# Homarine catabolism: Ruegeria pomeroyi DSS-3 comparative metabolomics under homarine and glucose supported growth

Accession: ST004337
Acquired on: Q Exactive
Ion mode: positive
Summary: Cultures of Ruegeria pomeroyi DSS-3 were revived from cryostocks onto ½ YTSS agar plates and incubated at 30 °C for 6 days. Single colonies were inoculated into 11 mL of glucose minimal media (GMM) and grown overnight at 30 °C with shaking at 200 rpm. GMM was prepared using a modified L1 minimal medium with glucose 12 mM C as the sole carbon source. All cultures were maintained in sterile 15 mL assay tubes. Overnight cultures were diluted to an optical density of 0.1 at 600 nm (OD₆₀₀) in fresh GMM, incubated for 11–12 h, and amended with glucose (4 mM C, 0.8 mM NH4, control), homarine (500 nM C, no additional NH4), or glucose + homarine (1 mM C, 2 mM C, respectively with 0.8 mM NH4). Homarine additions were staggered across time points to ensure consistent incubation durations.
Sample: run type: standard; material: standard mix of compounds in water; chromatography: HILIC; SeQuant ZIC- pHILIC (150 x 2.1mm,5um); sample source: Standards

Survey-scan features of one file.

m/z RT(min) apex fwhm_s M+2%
222.1125 4.56 1.8e4 54 -
60.0582 4.57 9.2e4 10 -
172.8835 4.57 8.7e4 14 -
383.3992 4.57 4.0e4 14 -
123.0807 4.57 3.5e4 60 -
97.9918 4.57 1.9e4 35 -
185.0591 4.59 5.4e4 21 -
245.0257 4.59 4.5e4 8 -
152.0706 4.59 4.4e4 19 -
361.8903 4.59 3.7e4 16 -
332.1854 4.59 3.3e4 23 -
213.9101 4.59 3.1e4 11 -
538.1627 4.59 3.0e4 10 -
184.9571 4.59 2.5e4 7 -
98.0969 4.59 2.1e4 50 -
380.3369 4.59 2.0e4 49 -
126.1028 4.59 1.8e4 33 -
168.0325 4.60 1.4e5 21 -
188.8575 4.60 3.1e4 14 -
374.0659 4.60 2.9e4 14 -
168.1231 4.60 2.5e4 27 -
278.2112 4.60 2.4e4 29 -
355.3681 4.60 1.9e4 38 -
482.4051 4.60 1.9e4 5 -
290.0854 4.60 1.8e4 6 -
231.0408 4.62 3.3e4 18 -
147.0765 4.62 2.1e4 15 -
60.0674 4.62 2.1e4 15 -
371.0812 4.63 2.3e4 16 -
226.8196 4.63 2.2e4 17 -
100.0873 4.63 2.2e4 14 -
142.0863 4.63 2.2e4 44 -
162.1277 4.63 2.1e4 56 -
167.1543 4.65 2.5e4 26 -
205.9883 4.65 2.3e4 21 -
213.1477 4.65 1.9e4 8 -
148.1121 4.66 4.6e4 13 -
293.0777 4.66 3.8e4 31 -
115.0869 4.66 2.6e4 34 -
590.0109 4.66 2.6e4 17 -
